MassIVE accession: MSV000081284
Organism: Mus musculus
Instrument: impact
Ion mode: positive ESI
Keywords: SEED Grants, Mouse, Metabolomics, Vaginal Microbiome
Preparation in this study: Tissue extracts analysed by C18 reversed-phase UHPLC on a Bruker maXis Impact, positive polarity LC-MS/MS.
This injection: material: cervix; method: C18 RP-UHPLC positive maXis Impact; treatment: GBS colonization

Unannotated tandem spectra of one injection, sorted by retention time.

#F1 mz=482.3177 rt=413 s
#m/z;Relative intensity
283.2639;100.00
284.2647;22.96
341.3064;26.03
342.3030;3.90
482.3119;7.32

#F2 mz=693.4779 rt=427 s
#m/z;Relative intensity
184.0743;27.47
185.0760;1.94
311.2969;4.28
341.3118;1.96
693.4758;100.00

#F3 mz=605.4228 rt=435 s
#m/z;Relative intensity
184.0753;21.80
342.3075;3.17
477.2244;2.83
495.2425;2.62
605.4251;100.00

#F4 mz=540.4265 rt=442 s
#m/z;Relative intensity
102.0901;5.52
104.1071;8.84
123.1168;26.73
124.1190;4.08
184.0744;69.09
185.0771;7.67
283.2646;24.63
284.2671;7.45
340.2793;5.43
340.3230;100.00
341.3275;28.49
342.3260;4.75
520.3735;4.26
538.3853;17.22
540.4269;24.85

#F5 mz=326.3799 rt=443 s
#m/z;Relative intensity
186.2243;21.18
326.3794;100.00

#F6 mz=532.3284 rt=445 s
#m/z;Relative intensity
102.0925;17.15
311.2956;100.00
312.2998;28.71
408.3503;10.03
532.3283;40.50

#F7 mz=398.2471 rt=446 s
#m/z;Relative intensity
184.0746;8.04
311.2974;6.32
313.2040;4.45
331.2144;6.70
337.2053;14.79
396.2245;4.13
398.2449;100.00

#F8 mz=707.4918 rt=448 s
#m/z;Relative intensity
184.0746;14.78
311.2972;4.27
504.2625;2.63
628.2457;1.70
707.4924;100.00

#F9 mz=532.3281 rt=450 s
#m/z;Relative intensity
102.0918;12.34
311.2955;100.00
312.2996;24.83
408.3479;6.99
532.3279;33.13

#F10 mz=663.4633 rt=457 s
#m/z;Relative intensity
184.0733;35.89
185.0792;3.41
311.2906;4.44
506.3683;3.33
663.4635;100.00

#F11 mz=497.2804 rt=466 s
#m/z;Relative intensity
132.1032;3.12
184.0742;7.97
441.2196;25.12
442.2197;7.61
497.2805;100.00

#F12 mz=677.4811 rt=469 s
#m/z;Relative intensity
184.0745;18.88
341.3016;1.15
677.4806;100.00

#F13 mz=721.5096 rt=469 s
#m/z;Relative intensity
184.0750;35.38
185.0798;2.91
282.2824;2.19
721.5084;100.00

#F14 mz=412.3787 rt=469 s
#m/z;Relative intensity
125.0021;6.34
163.0162;4.40
216.9796;4.72
311.2967;100.00
312.2950;14.71
337.2064;9.28
339.2214;19.97
341.2392;4.56
345.2081;4.19
357.2301;10.04
367.1966;17.60
412.3822;15.94

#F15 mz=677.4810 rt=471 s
#m/z;Relative intensity
104.1079;1.72
184.0743;42.55
185.0791;2.68
311.2962;2.10
677.4807;100.00

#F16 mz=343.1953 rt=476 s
#m/z;Relative intensity
189.0438;4.53
195.0692;4.27
229.0750;4.83
229.1098;4.11
241.0738;5.71
263.0977;4.99
265.1529;4.17
343.1955;100.00

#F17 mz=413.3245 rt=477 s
#m/z;Relative intensity
125.0013;1.71
163.0165;1.98
184.0718;0.87
217.1016;0.69
311.2961;20.06
312.3004;3.70
313.2027;0.83
313.3018;0.95
331.2135;2.20
337.2072;1.52
339.2224;2.98
341.2353;1.07
345.2139;0.77
357.2222;0.73
359.2366;0.76
367.1964;1.08
413.3248;100.00

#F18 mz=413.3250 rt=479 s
#m/z;Relative intensity
311.2959;67.92
312.2972;16.64
313.2069;3.54
337.2051;6.23
339.2212;8.68
357.2354;4.50
413.3261;100.00

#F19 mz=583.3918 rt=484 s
#m/z;Relative intensity
478.3318;3.55
537.1246;3.63
583.3922;100.00

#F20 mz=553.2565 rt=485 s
#m/z;Relative intensity
123.1189;2.35
337.2079;6.30
339.2211;14.78
340.2261;2.41
343.1967;3.13
357.2353;4.34
359.2505;2.27
419.1833;3.67
504.3462;4.95
506.3600;12.76
507.3719;4.00
550.6248;4.09
551.6276;2.13
553.2557;100.00

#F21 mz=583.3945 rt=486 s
#m/z;Relative intensity
402.8496;4.79
519.2621;4.67
558.0078;7.09
581.3281;4.84
583.3935;100.00

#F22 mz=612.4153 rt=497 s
#m/z;Relative intensity
184.0752;4.19
609.3786;4.19
609.4638;2.89
612.4157;100.00

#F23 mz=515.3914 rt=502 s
#m/z;Relative intensity
363.1699;1.94
515.3911;100.00

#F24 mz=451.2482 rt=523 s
#m/z;Relative intensity
184.0754;4.97
198.9677;9.65
451.2490;100.00

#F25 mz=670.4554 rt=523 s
#m/z;Relative intensity
283.2651;2.99
311.2928;2.73
447.2863;3.21
490.8106;2.17
670.4567;100.00

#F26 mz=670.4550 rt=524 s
#m/z;Relative intensity
184.0767;3.19
670.4568;100.00

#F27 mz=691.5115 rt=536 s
#m/z;Relative intensity
184.0752;20.37
227.1301;3.55
309.2816;3.65
311.2965;27.54
353.2320;4.59
447.2910;2.57
505.3470;5.08
563.3724;2.77
621.4249;2.80
687.9534;3.06
688.4724;8.14
689.4460;6.74
689.4960;9.86
691.5128;100.00

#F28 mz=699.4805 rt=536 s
#m/z;Relative intensity
184.0746;4.69
226.9533;3.96
311.2954;100.00
312.2983;21.04
696.6505;23.36
697.6544;13.75
699.4798;82.47

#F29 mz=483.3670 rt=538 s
#m/z;Relative intensity
85.0305;3.21
480.5457;16.43
481.5552;3.97
483.3667;100.00

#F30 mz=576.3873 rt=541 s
#m/z;Relative intensity
184.0744;8.52
240.9201;5.57
537.3131;8.02
538.3124;6.51
576.3871;100.00

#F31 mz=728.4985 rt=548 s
#m/z;Relative intensity
146.9806;2.90
184.0749;33.74
226.9509;2.63
337.2747;17.33
338.2828;3.20
339.2909;6.80
362.2787;2.60
392.2985;2.90
430.8470;2.67
447.2908;2.60
542.4999;2.83
668.5002;4.00
725.4977;16.47
725.8321;12.01
726.1619;8.91
726.5036;10.60
728.5001;100.00

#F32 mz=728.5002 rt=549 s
#m/z;Relative intensity
146.9841;2.48
148.9960;2.39
184.0730;21.88
337.2775;11.62
339.2865;5.50
388.8502;1.90
505.3342;2.06
587.5519;1.76
627.5292;2.09
669.4542;2.16
725.5022;13.29
725.8350;13.45
726.1704;7.17
726.4920;4.73
726.8320;2.30
728.5002;100.00

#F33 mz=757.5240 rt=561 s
#m/z;Relative intensity
86.0965;5.60
124.9995;3.15
146.9826;14.60
184.0744;100.00
185.0765;5.16
551.5009;7.25
573.4869;7.03
697.4805;10.52
698.4771;3.54
757.5198;57.96

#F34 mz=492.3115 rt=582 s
#m/z;Relative intensity
90.9784;7.35
184.8866;6.80
240.9188;9.69
308.9058;7.27
492.3110;100.00

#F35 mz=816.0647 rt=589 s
#m/z;Relative intensity
120.9649;5.73
146.9815;5.77
184.0740;100.00
185.0764;8.59
207.9989;25.00
226.9541;4.07
627.5325;4.60
628.5372;5.65
631.5598;3.43
812.5096;4.64
813.5240;7.66
814.5449;4.96
816.0644;94.38

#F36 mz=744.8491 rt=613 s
#m/z;Relative intensity
157.1017;6.50
158.9659;7.83
184.0744;44.39
226.9540;27.95
265.9620;15.26
361.2746;16.90
559.4922;7.04
600.5093;7.59
605.5537;7.75
741.1615;8.69
744.8445;100.00

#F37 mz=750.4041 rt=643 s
#m/z;Relative intensity
226.9519;5.08
709.3799;100.00
710.3813;48.85
711.3813;54.49
712.3799;17.00
713.3879;3.14

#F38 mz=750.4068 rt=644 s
#m/z;Relative intensity
709.3810;100.00
710.3825;49.66
711.3788;53.47
712.3824;17.59

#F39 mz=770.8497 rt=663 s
#m/z;Relative intensity
90.9771;4.86
158.9656;16.98
226.9529;100.00
227.9541;5.68
265.9656;6.96
294.9385;8.65
362.9252;22.14
430.9126;13.78
727.4606;3.09

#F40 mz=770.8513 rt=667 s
#m/z;Relative intensity
90.9767;5.79
129.9882;3.51
158.9664;15.03
226.9522;100.00
265.9632;6.01
294.9403;6.03
362.9277;23.79
430.9129;12.11
727.4707;4.06
